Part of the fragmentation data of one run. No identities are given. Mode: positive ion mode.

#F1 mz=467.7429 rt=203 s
131.0376, 8;
141.0974, 9;
180.1007, 9;
210.1288, 9;
211.1177, 18;
271.1455, 8;
285.1614, 39;
343.0805, 8;
343.1697, 27;
344.1754, 100;
345.1767, 36;
348.2053, 9;
350.2325, 8;
355.1899, 8;
403.1067, 7;
439.7322, 8;
441.0076, 8;
461.1599, 8

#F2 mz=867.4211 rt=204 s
180.0998, 18;
229.0664, 10;
247.0076, 12;
303.1702, 24;
303.2038, 12;
362.1417, 10;
386.1226, 12;
403.2442, 11;
422.1674, 11;
426.2501, 12;
439.9116, 15;
440.1766, 100;
441.1893, 19;
565.2386, 12;
566.2651, 11;
593.3416, 11;
653.2006, 12;
867.4211, 27

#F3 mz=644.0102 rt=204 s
86.0982, 8;
126.0581, 9;
173.1325, 7;
178.9730, 9;
205.1351, 8;
216.9137, 8;
278.1723, 12;
294.1319, 10;
337.0978, 12;
389.1300, 8;
421.1875, 8;
433.0181, 8;
461.3177, 8;
558.2072, 7;
602.0223, 23;
623.2996, 7;
642.3398, 7;
644.0109, 100

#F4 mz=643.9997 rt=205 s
129.1029, 85;
179.0961, 71;
261.1330, 100;
291.0277, 83;
347.1235, 95;
374.1001, 73;
390.0071, 68;
428.7116, 66;
502.8523, 71;
504.6010, 83;
506.7116, 85;
518.0955, 83;
592.0987, 80;
626.3636, 85;
635.9059, 78;
641.3074, 95;
641.4960, 71;
642.4080, 73

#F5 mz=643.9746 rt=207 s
137.0635, 61;
149.0575, 50;
169.0969, 64;
267.9593, 48;
292.1134, 48;
367.3676, 59;
381.9126, 52;
397.8596, 50;
463.1328, 50;
483.2341, 47;
516.2275, 61;
546.0571, 55;
581.1611, 55;
601.1656, 48;
610.7297, 56;
640.9948, 50;
641.3779, 100;
642.3623, 47

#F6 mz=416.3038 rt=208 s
109.1000, 20;
139.1124, 16;
143.0995, 10;
179.2238, 11;
220.1022, 12;
231.1551, 16;
234.1149, 11;
235.1258, 20;
249.1323, 25;
277.1247, 12;
294.1352, 100;
295.1432, 12;
300.2225, 10;
343.0812, 10;
344.1429, 10;
353.0627, 11;
366.2103, 11;
416.2993, 99

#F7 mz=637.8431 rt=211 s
180.1039, 16;
185.1660, 20;
216.8329, 13;
229.1238, 10;
229.1549, 100;
230.1518, 16;
231.1468, 11;
268.9252, 11;
303.1726, 10;
355.1600, 19;
358.2049, 10;
451.2151, 13;
509.2103, 18;
545.3162, 17;
583.2996, 17;
596.8677, 12;
634.2750, 20;
635.2855, 15

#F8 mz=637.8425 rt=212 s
158.0910, 11;
168.9732, 8;
181.0965, 16;
186.0865, 9;
188.1434, 12;
226.1208, 9;
229.1548, 100;
230.1654, 10;
271.1467, 9;
333.1547, 8;
358.1995, 12;
375.1717, 12;
419.2661, 9;
480.2165, 11;
515.2742, 9;
566.2848, 8;
583.3087, 16;
634.2797, 9

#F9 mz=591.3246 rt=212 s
164.0688, 5;
180.1016, 5;
190.9627, 6;
191.1759, 5;
196.1036, 5;
211.1196, 6;
224.1467, 7;
277.1930, 8;
287.1621, 5;
301.1646, 7;
343.0927, 8;
343.1638, 100;
344.1635, 20;
424.2681, 7;
468.2468, 7;
555.6337, 5;
589.3112, 7;
591.3202, 62

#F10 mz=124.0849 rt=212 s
79.0569, 6;
84.9601, 13;
124.0883, 100

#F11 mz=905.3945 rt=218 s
270.0297, 2;
289.1578, 3;
345.0809, 2;
475.1663, 2;
490.1962, 2;
516.9831, 2;
597.2266, 3;
611.2472, 6;
612.2264, 2;
628.1061, 3;
628.2429, 2;
767.3299, 2;
847.3511, 2;
863.3887, 2;
889.3400, 2;
903.3876, 2;
903.4334, 3;
905.3970, 100

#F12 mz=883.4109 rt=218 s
201.0540, 15;
256.0521, 11;
267.1720, 15;
291.0631, 19;
297.1137, 14;
323.0891, 93;
324.0925, 42;
337.0991, 15;
351.0833, 14;
411.1963, 14;
420.1701, 11;
422.1577, 64;
439.1918, 66;
440.1909, 21;
589.2459, 16;
617.2426, 27;
618.2435, 18;
883.4146, 100

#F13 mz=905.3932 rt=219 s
173.0569, 3;
337.0970, 3;
431.2008, 4;
444.1267, 3;
462.9985, 3;
474.2039, 2;
540.6276, 3;
560.2682, 3;
597.2243, 4;
653.2708, 4;
769.1670, 3;
862.3382, 3;
889.3502, 3;
889.3821, 3;
901.4443, 3;
902.4283, 3;
903.3808, 6;
905.3954, 100

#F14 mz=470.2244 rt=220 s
120.1616, 7;
126.0947, 7;
156.0841, 7;
156.1513, 7;
173.1342, 8;
187.0785, 10;
212.1311, 9;
225.1055, 8;
251.0883, 7;
289.1326, 7;
317.1329, 8;
344.1686, 12;
345.1460, 100;
346.1523, 15;
373.2004, 9;
468.2492, 27;
468.3064, 21;
470.2236, 16

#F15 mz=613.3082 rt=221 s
124.0760, 14;
194.1158, 9;
215.0246, 10;
265.0803, 9;
321.1543, 12;
343.1086, 10;
365.1430, 47;
366.1535, 44;
379.1806, 11;
444.1797, 10;
449.6863, 9;
467.3583, 10;
475.2250, 10;
490.2279, 13;
509.2438, 11;
546.4250, 9;
606.2861, 10;
613.3047, 100

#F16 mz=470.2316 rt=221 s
110.0719, 19;
136.0780, 10;
180.1005, 10;
216.0766, 9;
252.1833, 10;
285.1547, 12;
287.2016, 17;
307.2521, 13;
324.1432, 21;
344.1777, 11;
345.1463, 100;
346.1431, 18;
403.0154, 10;
455.3022, 13;
468.2525, 10;
468.3046, 27;
468.6843, 10;
470.2287, 77

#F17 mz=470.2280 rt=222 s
86.0948, 11;
112.0913, 7;
188.0627, 7;
213.1015, 9;
283.1559, 7;
285.1189, 8;
303.1087, 8;
323.2245, 8;
334.0698, 9;
343.1662, 7;
344.1572, 12;
345.1446, 100;
346.1438, 22;
347.1460, 8;
365.1497, 7;
468.1838, 7;
468.3308, 9;
470.2280, 20

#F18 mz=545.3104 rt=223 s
110.0715, 12;
156.0758, 41;
227.1218, 18;
271.1460, 22;
283.1471, 16;
297.1579, 25;
298.1664, 36;
337.1073, 31;
404.1992, 13;
407.2173, 18;
419.2176, 55;
421.2380, 53;
422.2421, 26;
510.3387, 14;
524.6156, 13;
542.2776, 15;
543.2943, 75;
545.3101, 100

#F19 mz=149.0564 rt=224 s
95.0527, 3;
97.9680, 3;
104.9239, 2;
105.0340, 24;
106.0355, 2;
109.0693, 2;
110.0422, 4;
115.0199, 3;
117.0084, 5;
126.9706, 2;
149.0592, 100

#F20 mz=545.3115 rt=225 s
227.1223, 20;
237.1494, 11;
271.1437, 21;
283.1430, 13;
297.1567, 42;
298.1626, 33;
299.1780, 15;
337.1010, 11;
404.1943, 23;
406.2114, 29;
418.2082, 11;
419.2174, 80;
420.2257, 28;
421.2374, 98;
446.2881, 12;
501.2741, 10;
543.2964, 75;
545.3138, 100

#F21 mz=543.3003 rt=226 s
164.0688, 16;
210.1189, 17;
271.1432, 23;
297.1608, 36;
298.1660, 35;
299.1731, 30;
337.0962, 15;
369.2920, 17;
404.1984, 21;
405.2031, 20;
406.2162, 41;
418.2232, 23;
419.2235, 87;
420.2308, 40;
421.2364, 59;
422.2386, 34;
538.1560, 15;
543.3051, 100

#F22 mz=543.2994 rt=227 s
103.0410, 14;
223.1212, 23;
233.0682, 17;
271.1421, 46;
272.1498, 14;
297.1602, 14;
298.1647, 23;
303.1728, 13;
337.1098, 18;
404.2005, 18;
406.2094, 22;
407.2132, 14;
419.2245, 44;
420.2314, 25;
421.2293, 65;
422.2445, 22;
507.2344, 14;
543.2986, 100

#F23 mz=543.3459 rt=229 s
187.1489, 7;
215.0930, 7;
263.2754, 6;
271.1488, 7;
297.1617, 8;
337.0992, 7;
357.8380, 7;
362.1718, 6;
398.6661, 9;
410.3440, 6;
419.2161, 8;
427.3685, 35;
428.3655, 9;
445.3801, 100;
446.3812, 32;
463.3914, 10;
464.3750, 6;
541.3154, 7

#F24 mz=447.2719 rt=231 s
86.0999, 6;
169.0968, 6;
196.9795, 5;
201.1209, 6;
216.1425, 5;
255.2193, 7;
263.1583, 6;
291.1664, 5;
320.0198, 7;
325.0926, 5;
372.2549, 6;
384.6734, 5;
429.2639, 7;
445.2531, 6;
445.2900, 7;
445.3513, 5;
445.4038, 9;
447.2741, 100

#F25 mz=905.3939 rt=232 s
142.9374, 4;
258.1082, 5;
284.1204, 3;
413.2737, 8;
451.5094, 3;
489.2008, 4;
597.2180, 3;
598.2225, 3;
613.2684, 9;
639.2329, 5;
640.2404, 3;
641.2623, 4;
663.7660, 4;
697.2639, 3;
724.7068, 3;
777.9576, 3;
779.1666, 3;
905.3940, 100

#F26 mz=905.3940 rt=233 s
218.0536, 7;
269.1615, 7;
355.2617, 8;
429.2539, 10;
476.1807, 9;
548.7195, 7;
584.1250, 9;
613.2436, 7;
614.3088, 10;
615.2540, 8;
639.2391, 19;
640.2208, 8;
680.1937, 8;
699.3914, 9;
718.1680, 8;
899.8163, 7;
900.5964, 7;
905.3936, 100

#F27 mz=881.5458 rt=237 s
115.0869, 9;
137.0571, 7;
186.9618, 8;
213.1666, 12;
267.1798, 12;
293.0824, 8;
293.1534, 13;
308.0764, 9;
325.1057, 11;
337.2482, 12;
351.0913, 6;
353.2471, 7;
355.2650, 100;
356.2709, 23;
357.2775, 12;
373.2736, 65;
374.2763, 24;
391.2791, 21

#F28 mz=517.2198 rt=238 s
111.1195, 8;
142.9403, 100;
143.1059, 6;
151.1519, 8;
160.9489, 10;
184.1142, 6;
240.1236, 6;
252.0903, 6;
275.2146, 8;
303.1824, 10;
309.2002, 6;
416.2736, 8;
421.2065, 8;
434.2976, 6;
437.0411, 8;
485.2722, 6;
515.1963, 6;
515.3658, 8

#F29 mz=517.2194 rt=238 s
119.0901, 8;
142.9001, 7;
142.9377, 100;
144.9332, 10;
160.9493, 8;
161.1352, 7;
183.1154, 8;
241.2043, 8;
339.0898, 9;
339.2546, 7;
347.2180, 8;
357.2881, 10;
363.0779, 7;
398.2617, 7;
438.2725, 10;
442.2356, 8;
515.2040, 8;
517.2202, 49

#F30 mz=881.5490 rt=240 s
213.1669, 11;
227.1779, 8;
247.1641, 8;
325.1052, 8;
337.2502, 10;
338.2691, 7;
351.0786, 10;
355.2639, 100;
356.2693, 18;
357.2829, 10;
373.2741, 86;
374.2775, 26;
391.2812, 28;
392.2907, 15;
439.1926, 7;
579.3071, 6;
679.2333, 6;
765.5687, 7

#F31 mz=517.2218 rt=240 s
142.9401, 100;
157.0520, 6;
160.9481, 9;
162.1138, 12;
180.0963, 7;
207.9906, 8;
213.1228, 7;
231.1695, 7;
273.1793, 7;
301.1377, 7;
316.2162, 6;
377.1794, 9;
407.1693, 8;
433.2397, 8;
465.2611, 9;
466.2704, 8;
515.1973, 14;
517.2187, 31

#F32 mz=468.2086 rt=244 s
125.0919, 13;
199.1111, 13;
229.1350, 15;
253.1959, 11;
281.2268, 13;
287.1432, 11;
329.2378, 13;
371.2578, 42;
397.3111, 19;
408.1934, 23;
411.2904, 21;
415.3151, 20;
429.3035, 12;
433.3339, 17;
447.3160, 13;
448.3051, 14;
466.2089, 19;
468.2118, 100

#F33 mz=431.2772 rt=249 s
155.0901, 6;
171.1203, 6;
185.1314, 9;
211.1051, 8;
220.1382, 6;
251.1802, 9;
267.2127, 13;
276.0601, 8;
322.2707, 7;
355.2856, 7;
370.1305, 6;
392.2101, 8;
397.3167, 8;
411.2268, 8;
413.3094, 12;
413.3642, 7;
415.3553, 7;
431.2795, 100

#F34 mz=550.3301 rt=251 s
112.0911, 15;
296.1233, 8;
300.1833, 8;
399.3344, 14;
409.2013, 11;
411.2159, 20;
413.2462, 12;
429.2294, 18;
452.3635, 100;
453.3690, 48;
469.3663, 8;
471.2232, 11;
509.1839, 12;
511.2083, 12;
522.3374, 8;
527.2012, 33;
528.2089, 11;
529.2099, 19

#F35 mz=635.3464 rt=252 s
194.9295, 13;
204.0982, 25;
220.0945, 35;
221.0997, 29;
223.1073, 13;
291.1662, 17;
295.2322, 18;
301.1578, 100;
302.1616, 15;
308.1472, 12;
317.1190, 11;
337.1038, 21;
345.1844, 55;
367.1612, 36;
431.1761, 11;
492.1684, 12;
511.2608, 12;
557.2649, 11

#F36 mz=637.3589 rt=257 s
147.1210, 8;
165.0775, 7;
180.1028, 33;
206.1155, 23;
222.1152, 84;
223.1181, 23;
301.1584, 18;
343.1629, 17;
344.1675, 24;
345.1779, 7;
346.1852, 7;
347.1437, 8;
347.1962, 100;
348.1921, 9;
414.2613, 7;
468.2542, 15;
617.3381, 7;
637.3661, 6

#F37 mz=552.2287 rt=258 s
395.2264, 11;
396.2292, 7;
413.2333, 24;
414.2378, 10;
430.2283, 7;
431.2437, 21;
493.1915, 14;
494.2038, 5;
511.2048, 25;
512.2072, 13;
513.2065, 5;
529.2131, 100;
530.2221, 39;
531.2283, 9;
549.3571, 6;
549.4001, 4

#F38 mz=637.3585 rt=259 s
161.1333, 5;
164.0725, 6;
180.1004, 20;
206.1215, 21;
208.1269, 5;
222.0617, 8;
222.1122, 100;
223.1161, 27;
269.1295, 5;
285.1605, 11;
299.1362, 8;
327.0556, 5;
343.1671, 9;
344.1735, 9;
347.1956, 94;
348.1965, 14;
357.2763, 7;
402.1876, 7

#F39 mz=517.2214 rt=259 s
98.0672, 12;
115.0891, 6;
142.9398, 100;
144.9333, 7;
148.0581, 6;
152.0065, 7;
181.0744, 7;
266.9972, 6;
330.3858, 6;
381.3147, 9;
417.3367, 6;
425.3158, 6;
493.2229, 7;
502.3431, 8;
509.2190, 6;
515.2130, 11;
515.2817, 8;
517.2224, 55

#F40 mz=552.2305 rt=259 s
395.2248, 9;
413.2353, 28;
414.2375, 8;
431.2462, 13;
432.2496, 7;
493.1936, 18;
494.1967, 5;
511.2032, 19;
512.2062, 7;
529.2152, 100;
530.2178, 26;
531.2156, 10

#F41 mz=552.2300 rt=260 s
201.1679, 5;
395.2249, 24;
413.2364, 41;
414.2365, 11;
431.2464, 30;
432.2499, 5;
449.2640, 4;
493.1973, 21;
494.1977, 10;
495.1913, 4;
511.2060, 20;
512.2028, 8;
529.2138, 100;
530.2191, 23;
531.2175, 8

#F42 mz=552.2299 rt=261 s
201.1653, 5;
395.2233, 16;
396.2235, 6;
413.2361, 49;
414.2358, 10;
431.2476, 17;
432.2534, 7;
449.2554, 5;
450.2630, 6;
493.1960, 29;
494.1874, 5;
511.2050, 38;
512.2094, 11;
529.2138, 100;
530.2194, 33;
531.2173, 12

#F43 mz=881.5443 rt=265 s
159.1181, 6;
319.2449, 7;
337.2498, 9;
355.2636, 75;
356.2650, 28;
357.2821, 10;
373.2310, 8;
373.2758, 100;
374.2811, 22;
385.3106, 18;
386.3217, 6;
391.2809, 6;
403.3195, 14;
404.3258, 9;
409.2932, 59;
410.2936, 20;
783.5764, 7;
881.5481, 8

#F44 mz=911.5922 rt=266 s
129.0900, 9;
227.1868, 9;
253.1953, 8;
255.2064, 6;
357.2815, 15;
367.2979, 23;
385.3109, 100;
386.3146, 40;
387.3127, 5;
403.3221, 89;
404.3264, 19;
405.3279, 7;
421.3302, 34;
439.3428, 14;
813.6294, 20;
814.6370, 8;
832.6247, 5;
911.5826, 5

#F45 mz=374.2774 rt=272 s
145.1016, 7;
159.1162, 6;
199.1485, 6;
213.1634, 8;
239.1797, 8;
245.1546, 8;
254.2033, 6;
337.2530, 7;
355.2637, 100;
356.2676, 29;
374.2760, 8

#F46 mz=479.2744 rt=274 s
123.0552, 100;
255.0976, 42;
255.2103, 14;
258.2296, 21;
302.2033, 20;
303.2163, 13;
337.1030, 31;
347.2397, 35;
348.2336, 15;
367.3350, 12;
383.3293, 35;
401.3322, 28;
435.2875, 15;
462.2569, 15;
463.2879, 24;
466.2563, 12;
476.3458, 53;
477.3422, 35

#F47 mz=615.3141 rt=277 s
175.1468, 20;
190.9556, 24;
202.0839, 36;
213.9671, 29;
313.1564, 32;
314.1524, 13;
325.1546, 26;
413.2322, 55;
431.2447, 17;
490.2253, 20;
493.1808, 23;
493.2028, 23;
511.2023, 100;
512.2081, 41;
529.2108, 46;
593.2466, 13;
613.3066, 16;
615.3085, 72

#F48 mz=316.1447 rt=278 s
124.0743, 11;
149.0599, 92;
150.0638, 11;
166.0869, 8;
178.0536, 5;
180.1028, 100;
181.1043, 11;
196.0655, 9;
214.0772, 5;
222.0451, 16;
240.0532, 20;
258.0649, 22;
303.1698, 26;
304.1702, 7;
316.1414, 8

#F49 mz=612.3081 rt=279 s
146.0573, 8;
180.1022, 25;
190.0855, 7;
202.0840, 63;
203.0877, 4;
303.1709, 20;
313.1524, 100;
314.1569, 13;
325.1528, 54;
326.1555, 7;
347.1312, 7;
365.1387, 6;
367.1631, 4;
468.2487, 4;
490.2313, 11

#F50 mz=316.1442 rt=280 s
105.0330, 8;
124.0763, 23;
138.0941, 5;
149.0604, 100;
150.0625, 10;
151.0702, 4;
160.0454, 7;
180.1020, 91;
181.1053, 8;
182.1057, 5;
204.0332, 5;
222.0423, 11;
224.0589, 7;
240.0549, 31;
258.0672, 14;
303.1695, 36;
304.1735, 9;
316.1447, 7

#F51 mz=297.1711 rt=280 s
110.0602, 7;
124.0754, 15;
125.0839, 34;
126.0904, 41;
131.0727, 24;
136.0784, 9;
154.0754, 41;
163.0828, 8;
164.0703, 11;
166.0865, 100;
167.0875, 8;
172.0896, 13;
180.1022, 58;
181.1053, 8;
235.1293, 46;
271.1478, 12;
285.1620, 7;
291.1754, 7

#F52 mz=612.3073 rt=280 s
146.0601, 5;
180.1025, 12;
190.0838, 8;
202.0841, 52;
203.0888, 5;
281.1609, 5;
303.1699, 16;
304.1758, 4;
313.1520, 100;
314.1546, 12;
325.1534, 46;
326.1565, 6;
347.1262, 6;
365.1400, 5;
367.1636, 6;
490.2316, 11

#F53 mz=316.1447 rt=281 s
105.0344, 7;
120.0810, 5;
124.0751, 13;
149.0607, 100;
150.0605, 5;
178.0532, 8;
179.0614, 5;
180.1039, 65;
181.1049, 6;
192.0386, 4;
204.0390, 5;
222.0438, 8;
240.0550, 13;
258.0646, 13;
303.1709, 18;
304.1778, 7

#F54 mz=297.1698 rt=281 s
120.0825, 12;
124.0737, 17;
125.0826, 15;
126.0906, 31;
131.0722, 19;
134.0966, 8;
154.0766, 49;
163.0806, 8;
164.0686, 16;
166.0859, 100;
167.0915, 14;
172.0881, 6;
179.0952, 10;
180.1011, 62;
235.1335, 29;
271.1439, 16;
285.1642, 6;
291.1682, 8

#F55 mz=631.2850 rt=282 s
140.0712, 13;
180.0983, 24;
240.0566, 13;
254.0724, 13;
272.0837, 14;
309.0937, 11;
329.1219, 11;
345.1461, 30;
345.1795, 11;
347.1277, 42;
359.1229, 20;
365.1378, 53;
395.3269, 10;
401.1426, 22;
508.2123, 23;
509.1642, 13;
510.2243, 14;
631.2776, 100

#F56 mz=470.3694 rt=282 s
97.0900, 11;
120.0867, 12;
149.1286, 11;
164.0707, 35;
222.0376, 13;
231.0811, 11;
243.2007, 10;
279.2169, 12;
303.1746, 18;
331.2121, 11;
343.1629, 12;
344.1738, 16;
349.1327, 11;
355.2667, 16;
467.2566, 14;
468.2443, 42;
468.3140, 28;
470.3757, 100

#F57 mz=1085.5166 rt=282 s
180.1027, 24;
202.0876, 14;
303.1726, 30;
313.1534, 17;
335.1421, 11;
348.1382, 11;
357.2790, 11;
359.1348, 11;
365.1383, 24;
452.1838, 14;
508.2038, 15;
593.3412, 14;
615.3148, 27;
631.2850, 100;
632.2856, 24;
633.2892, 23;
637.3004, 11;
1085.5187, 22

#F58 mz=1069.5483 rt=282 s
139.0655, 4;
142.0256, 5;
180.1039, 11;
190.0765, 4;
202.0521, 5;
202.0839, 12;
303.1542, 6;
313.1527, 36;
325.1533, 17;
357.2981, 5;
468.2379, 4;
513.0724, 5;
593.3298, 5;
594.0912, 5;
615.3137, 100;
616.3223, 16;
617.3170, 9;
622.0316, 5

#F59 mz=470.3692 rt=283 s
112.0864, 17;
157.0995, 10;
165.0813, 8;
193.0779, 8;
235.1318, 10;
248.0655, 8;
263.1680, 11;
336.0624, 11;
337.2251, 8;
337.2594, 9;
350.9213, 11;
360.3028, 8;
397.8493, 10;
452.3600, 8;
453.3704, 9;
468.2419, 15;
468.3004, 9;
470.3726, 100

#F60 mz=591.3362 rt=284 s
164.0706, 4;
180.1019, 67;
181.1054, 7;
303.1703, 100;
304.1724, 12;
343.1653, 23;
344.1706, 8;
468.2484, 16;
469.2528, 5

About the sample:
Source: Homo sapiens
MS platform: impact
Time: day 0
Extract: ethanol-water (9:1)
Clinical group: healthy
Material: feces
Method: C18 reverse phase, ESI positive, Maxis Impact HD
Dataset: Malawi Legume Study
